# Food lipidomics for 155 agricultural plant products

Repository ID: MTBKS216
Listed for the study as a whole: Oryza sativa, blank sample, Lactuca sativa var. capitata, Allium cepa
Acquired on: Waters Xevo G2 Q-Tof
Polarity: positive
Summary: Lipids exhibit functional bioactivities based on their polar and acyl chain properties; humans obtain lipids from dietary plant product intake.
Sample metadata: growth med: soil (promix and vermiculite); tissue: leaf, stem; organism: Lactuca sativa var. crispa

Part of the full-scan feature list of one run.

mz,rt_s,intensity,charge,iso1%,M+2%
338.342,424,3.2e2,-,-,-
1010.825,425,1.7e3,1,45,-
580.449,425,8.8e2,-,-,-
859.726,425,5.8e2,-,-,-
868.656,425,5.6e2,-,-,-
894.562,425,5.2e2,-,-,-
858.733,425,4.8e2,-,-,-
581.475,425,4.7e2,-,-,-
717.536,425,4.0e2,-,-,-
536.524,425,3.9e2,-,-,-
908.536,425,3.8e2,-,-,-
786.599,425,3.3e2,-,-,-
552.571,426,1.7e3,-,-,-
750.623,426,1.6e3,-,-,-
758.568,426,1.4e3,-,-,-
888.788,426,1.2e3,-,-,-
898.740,426,1.1e3,-,-,-
716.512,426,1.0e3,-,-,-
756.556,426,8.7e2,-,-,-
871.703,426,6.4e2,-,-,-
895.544,426,6.0e2,-,-,-
710.481,426,6.0e2,-,-,-
1468.999,426,5.6e2,-,-,-
552.442,426,4.1e2,-,-,-
869.690,426,4.0e2,-,-,-
622.613,426,3.7e2,-,-,-
817.610,426,1.4e3,1,29,-
840.687,426,1.2e3,-,-,-
170.128,426,9.7e2,-,-,-
593.600,426,9.3e2,-,-,-
559.540,426,9.2e2,-,-,-
898.725,426,9.1e2,1,45,-
826.672,426,8.2e2,-,-,-
699.587,426,7.1e2,-,-,-
660.631,426,7.0e2,-,-,-
688.498,426,6.7e2,-,-,-
929.752,426,5.6e2,-,-,-
901.741,426,5.4e2,-,-,-
842.664,426,4.7e2,-,-,-
1449.979,426,4.5e2,-,-,-
177.165,426,4.3e2,-,-,-
671.467,426,3.9e2,-,-,-
778.540,426,3.9e2,-,-,-
779.526,426,3.7e2,-,-,-
203.180,426,3.2e2,-,-,-
698.593,427,1.6e3,-,-,-
149.933,427,9.6e2,-,-,-
780.556,427,7.1e2,1,73,-
914.789,427,5.3e2,-,-,-
677.663,427,5.0e2,-,-,-
783.575,427,4.4e2,-,-,-
650.648,428,8.5e2,-,-,-
543.500,428,4.8e2,-,-,-
1036.855,428,4.0e2,-,-,-
660.643,428,3.3e2,-,-,-
845.607,428,3.2e2,-,-,-
654.645,429,1.3e3,-,-,-
1468.012,429,1.2e3,-,-,-
715.508,429,1.1e3,-,-,-
716.522,429,1.0e3,-,-,-
870.667,429,1.0e3,-,-,-
633.620,429,9.9e2,1,48,-
603.573,429,6.9e2,-,-,-
191.108,429,3.7e2,-,-,-
698.494,429,3.6e2,-,-,-
578.580,430,8.2e2,-,-,-
964.775,430,6.1e2,-,-,-
901.784,430,5.7e2,-,-,-
713.495,430,5.2e2,-,-,-
981.596,430,4.5e2,-,-,-
746.682,430,3.4e2,-,-,-
961.763,431,1.5e3,-,-,-
919.773,431,1.4e3,-,-,-
894.747,431,1.2e3,-,-,-
894.539,431,8.3e2,-,-,-
628.619,431,7.7e2,-,-,-
656.600,431,4.4e2,-,-,-
913.662,431,4.1e2,-,-,-
745.683,431,4.1e2,-,-,-
904.744,431,1.4e3,-,-,-
911.653,431,1.2e3,-,-,-
1464.985,431,1.2e3,-,-,-
1020.828,431,6.0e2,-,-,-
1080.872,431,4.6e2,-,-,-
873.654,431,3.7e2,-,-,-
901.037,432,1.1e3,-,-,-
902.039,432,1.1e3,-,-,-
695.444,432,6.2e2,-,-,-
854.733,432,5.3e2,-,-,-
552.431,432,4.0e2,-,-,-
944.752,433,4.9e2,1,84,-
710.471,433,4.6e2,-,-,-
900.535,433,4.5e2,-,-,-
610.616,433,4.5e2,-,-,-
853.701,433,1.6e3,-,-,-
899.721,433,4.0e2,-,-,-
915.534,433,4.0e2,-,-,-
717.521,433,3.9e2,-,-,-
537.439,434,9.2e2,-,-,-
673.477,434,3.8e2,-,-,-
902.029,434,8.0e2,-,-,-
543.491,434,5.9e2,-,-,-
946.741,434,5.3e2,-,-,-
914.807,434,4.6e2,-,-,-
940.813,434,4.6e2,-,-,-
544.489,434,4.2e2,-,-,-
878.725,435,1.5e3,1,62,-
560.546,435,1.1e3,-,-,-
946.768,435,4.7e2,-,-,-
943.728,435,3.3e2,-,-,-
915.793,436,9.3e2,-,-,-
882.743,436,6.9e2,-,-,-
881.741,436,3.2e2,-,-,-
870.707,436,7.7e2,1,81,-
698.665,436,4.5e2,-,-,-
916.527,436,4.0e2,-,-,-
891.075,436,3.7e2,-,-,-
880.720,436,3.5e2,-,-,-
608.595,436,3.5e2,-,-,-
391.284,436,1.5e3,1,31,-
712.481,436,9.5e2,-,-,-
782.577,436,7.0e2,1,63,-
551.428,436,4.8e2,-,-,-
1038.873,437,8.5e2,-,-,-
873.595,437,6.9e2,-,-,-
808.569,437,4.8e2,-,-,-
582.584,437,3.8e2,-,-,-
980.281,438,7.2e2,-,-,-
170.135,438,6.5e2,-,-,-
717.537,438,4.0e2,-,-,-
1469.957,438,3.4e2,-,-,-
757.713,438,7.5e2,-,-,-
576.567,438,7.3e2,-,-,-
169.133,438,6.5e2,-,-,-
983.269,438,6.4e2,-,-,-
713.500,438,5.0e2,-,-,-
797.744,438,4.5e2,-,-,-
854.746,438,4.0e2,-,-,-
1039.882,438,7.6e2,-,-,-
756.565,438,5.9e2,-,-,-
279.160,438,5.5e2,-,-,-
673.486,438,3.2e2,-,-,-
714.492,439,1.3e3,-,-,-
565.551,439,1.1e3,-,-,-
716.519,439,7.1e2,-,-,-
889.548,439,6.9e2,-,-,-
747.624,439,6.4e2,-,-,-
871.729,439,6.1e2,-,-,-
840.706,439,1.1e3,-,-,-
695.467,439,9.2e2,-,-,-
895.536,439,4.3e2,1,91,-
676.653,439,3.7e2,-,-,-
1465.040,439,3.5e2,-,-,-
535.511,439,3.4e2,-,-,-
784.585,439,6.7e2,-,-,-
870.695,439,6.5e2,-,-,-
937.776,439,5.3e2,-,-,-
747.609,440,5.3e2,-,-,-
207.158,440,3.3e2,-,-,-
908.762,441,1.4e3,-,-,-
829.711,441,1.3e3,-,-,-
1038.887,441,8.3e2,-,-,-
628.583,441,5.1e2,-,-,-
1039.908,441,4.2e2,-,-,-
696.476,441,4.1e2,-,-,-
786.608,441,4.1e2,-,-,-
279.153,441,3.3e2,-,-,-
830.710,442,1.5e3,-,-,-
873.571,442,1.1e3,-,-,-
872.694,442,8.2e2,-,-,-
782.566,442,7.6e2,-,-,-
1039.866,442,5.8e2,-,-,-
630.609,442,3.9e2,-,-,-
778.526,442,3.6e2,-,-,-
622.613,442,3.3e2,-,-,-
1449.974,442,3.3e2,-,-,-
902.045,442,3.3e2,-,-,-
591.611,442,7.9e2,-,-,-
697.468,442,5.2e2,-,-,-
896.551,442,3.9e2,-,-,-
871.703,442,3.6e2,-,-,-
610.609,443,9.7e2,-,-,-
1467.000,443,8.8e2,-,-,-
1464.990,443,6.4e2,-,-,-
928.811,443,6.1e2,1,91,-
602.587,443,6.0e2,-,-,-
324.294,443,4.1e2,-,-,-
573.487,443,3.3e2,-,-,-
712.508,444,8.9e2,-,-,-
1025.828,444,7.1e2,-,-,-
695.451,444,4.7e2,-,-,-
712.493,444,1.5e3,-,-,-
902.784,444,1.0e3,1,71,-
758.567,444,9.3e2,-,-,-
689.500,444,3.5e2,-,-,-
900.732,444,3.4e2,-,-,-
915.789,446,1.5e3,-,-,-
983.614,446,1.4e3,-,-,-
913.665,446,1.3e3,-,-,-
892.499,446,1.1e3,-,-,-
940.792,446,1.0e3,1,78,-
759.568,446,9.3e2,-,-,-
1469.029,446,7.5e2,-,-,-
891.036,446,7.0e2,-,-,-
756.725,446,6.0e2,-,-,-
980.783,446,5.6e2,-,-,-
945.755,447,1.3e3,-,-,-
914.764,447,1.3e3,-,-,-
907.760,447,9.4e2,-,-,-
706.636,447,8.7e2,-,-,-
898.736,447,5.6e2,-,-,-
710.473,447,4.9e2,-,-,-
1049.859,447,4.2e2,-,-,-
599.501,447,3.7e2,-,-,-
893.545,448,1.0e3,1,58,-
892.535,448,9.9e2,-,-,-
409.381,448,6.7e2,-,-,-
982.612,448,6.1e2,-,-,-
183.148,448,4.1e2,-,-,-
547.545,449,1.7e3,-,-,-
534.423,449,1.2e3,-,-,-
695.464,449,6.5e2,-,-,-
573.562,449,5.5e2,-,-,-
784.563,449,5.0e2,-,-,-
783.571,449,4.4e2,-,-,-
190.957,450,8.2e2,-,-,-
149.024,450,8.1e2,-,-,-
691.500,450,7.6e2,-,-,-
1011.824,450,3.3e2,-,-,-
552.569,451,1.7e3,-,-,-
881.742,451,1.3e3,1,38,53
575.501,451,6.8e2,-,-,-
647.627,451,5.1e2,-,-,-
129.100,451,4.9e2,-,-,-
643.349,451,4.4e2,-,-,-
485.384,451,4.3e2,-,-,-
782.645,452,1.5e3,1,59,16
274.273,452,1.3e3,-,-,-
705.657,452,8.8e2,-,-,-
844.593,452,6.2e2,-,-,-
552.422,452,5.1e2,-,-,-
859.696,452,4.8e2,-,-,-
697.490,452,4.6e2,-,-,-
996.855,452,3.4e2,-,-,-
552.575,453,1.3e3,-,-,-
766.683,453,7.2e2,-,-,-
756.553,453,4.7e2,-,-,-
553.588,453,4.1e2,-,-,-
884.733,453,3.2e2,-,-,-
715.504,453,1.3e3,-,-,-
930.805,453,1.2e3,-,-,-
716.521,453,1.0e3,1,40,-
880.710,453,6.8e2,-,-,-
397.379,453,4.9e2,-,-,-
537.368,453,3.3e2,-,-,-
1108.898,454,1.5e3,-,-,-
656.659,454,1.3e3,-,-,-
1009.843,454,1.0e3,-,-,-
631.598,454,8.3e2,-,-,-
747.604,454,6.0e2,-,-,-
300.287,454,4.8e2,-,-,-
397.388,454,3.9e2,-,-,-
540.447,454,3.6e2,-,-,-
446.382,454,3.3e2,-,-,-
444.375,454,1.2e3,-,-,-
559.538,454,9.4e2,-,-,-
203.181,454,8.6e2,-,-,-
891.552,454,6.8e2,-,-,-
576.508,454,6.4e2,-,-,-
759.565,454,6.4e2,-,-,-
933.755,454,6.0e2,-,-,-
784.573,454,5.7e2,-,-,-
710.463,454,5.2e2,-,-,-
1110.909,454,4.4e2,-,-,-
657.634,454,3.2e2,-,-,-
656.644,455,1.3e3,-,-,-
147.932,455,1.2e3,-,-,-
188.960,455,9.9e2,-,-,-
190.956,455,9.6e2,-,-,-
564.570,455,8.3e2,-,-,-
391.334,455,7.4e2,-,-,-
543.490,455,5.8e2,-,-,-
269.227,455,4.8e2,-,-,-
945.754,455,3.9e2,-,-,-
335.271,455,3.7e2,-,-,-
872.595,456,1.6e3,-,-,-
445.377,456,1.3e3,-,-,-
688.488,456,1.0e3,-,-,-
1179.783,456,9.8e2,1,88,-
780.552,456,8.9e2,-,-,-
890.062,456,8.5e2,2,114,-
170.131,456,8.3e2,-,-,-
697.476,456,8.0e2,-,-,-
579.419,456,7.7e2,1,56,-
946.769,456,7.2e2,-,-,-
1179.817,456,7.1e2,-,-,-
643.441,456,6.0e2,-,-,-
457.382,456,4.9e2,-,-,-
1183.812,456,3.6e2,-,-,-
895.546,456,3.5e2,-,-,-
267.208,456,3.3e2,-,-,-
595.488,458,1.2e3,-,-,-
203.178,458,1.1e3,-,-,-
177.164,458,9.9e2,-,-,-
754.696,458,9.6e2,-,-,-
597.428,458,7.2e2,-,-,-
713.506,458,6.1e2,-,-,-
137.132,458,4.6e2,-,-,-
603.573,458,4.1e2,-,-,-
844.604,458,3.8e2,-,-,-
149.928,459,1.2e3,-,-,-
555.451,459,6.3e2,-,-,-
764.625,459,5.7e2,-,-,-
169.135,459,5.2e2,-,-,-
692.514,459,3.7e2,-,-,-
905.544,459,3.2e2,-,-,-
938.768,460,9.4e2,-,-,-
689.501,460,3.4e2,-,-,-
604.604,461,4.1e2,-,-,-
915.555,461,3.2e2,-,-,-
943.833,463,9.5e2,-,-,-
916.694,463,9.2e2,-,-,-
894.527,463,8.2e2,-,-,-
758.546,463,7.4e2,-,-,-
1012.856,463,6.1e2,-,-,-
923.753,463,6.0e2,-,-,-
758.588,463,4.2e2,-,-,-
1026.858,463,3.5e2,-,-,-
780.568,463,3.2e2,-,-,-
1010.844,465,1.0e3,-,-,-
947.770,465,6.8e2,-,-,-
982.802,465,6.7e2,-,-,-
608.596,465,3.2e2,-,-,-
780.716,465,7.6e2,-,-,-
884.773,465,4.7e2,-,-,-
847.729,465,4.3e2,-,-,-
279.157,465,4.3e2,-,-,-
756.562,466,5.3e2,-,-,-
689.492,466,5.2e2,-,-,-
591.588,467,6.7e2,-,-,-
601.554,468,9.5e2,1,62,-
707.651,468,6.6e2,-,-,-
883.778,468,6.3e2,-,-,-
713.502,468,5.3e2,-,-,-
881.713,468,4.9e2,-,-,-
811.777,468,4.3e2,-,-,-
772.600,469,1.7e3,-,-,-
809.688,469,1.5e3,-,-,-
809.708,469,1.0e3,-,-,-
695.460,469,6.5e2,-,-,-
745.585,469,6.3e2,1,45,-
217.192,469,6.3e2,-,-,-
575.510,469,6.1e2,-,-,-
781.652,469,5.3e2,-,-,-
873.574,469,4.6e2,-,-,-
392.289,469,3.9e2,-,-,-
886.772,469,3.6e2,-,-,-
784.539,469,3.6e2,-,-,-
716.545,469,3.3e2,-,-,-
882.749,471,1.2e3,-,-,-
694.653,471,1.2e3,-,-,-
780.669,471,9.6e2,-,-,-
747.614,471,7.4e2,-,-,-
890.052,471,6.7e2,-,-,-
1038.918,471,6.4e2,-,-,-
806.539,471,5.8e2,-,-,-
599.503,471,5.5e2,-,-,-
599.544,471,3.3e2,-,-,-
930.821,473,1.4e3,1,62,-
708.658,473,1.4e3,1,55,-
1036.866,473,1.0e3,-,-,-
657.624,473,8.6e2,-,-,-
890.040,473,6.7e2,-,-,-
947.796,473,6.0e2,-,-,-
806.734,473,5.9e2,-,-,-
899.551,473,4.2e2,-,-,-
872.570,474,1.2e3,-,-,-
1037.884,474,8.5e2,-,-,-
715.522,474,6.5e2,-,-,-
409.389,474,5.9e2,-,-,-
391.288,475,1.2e3,-,-,-
170.129,475,1.0e3,-,-,-
1001.854,475,9.8e2,-,-,-
757.564,475,3.4e2,-,-,-
1136.926,476,1.4e3,-,-,-
1000.856,476,8.8e2,-,-,-
873.608,476,4.4e2,-,-,-
129.103,476,4.0e2,-,-,-
900.773,477,9.7e2,-,-,-
958.828,477,7.6e2,-,-,-
915.793,477,6.8e2,-,-,-
673.491,477,4.2e2,-,-,-
917.705,478,1.3e3,-,-,-
970.810,478,5.2e2,-,-,-
831.792,478,3.4e2,-,-,-
967.823,479,1.6e3,1,20,-
966.823,479,1.4e3,-,-,-
1026.873,479,9.9e2,-,-,-
910.792,479,7.3e2,-,-,-
889.542,479,6.8e2,-,-,-
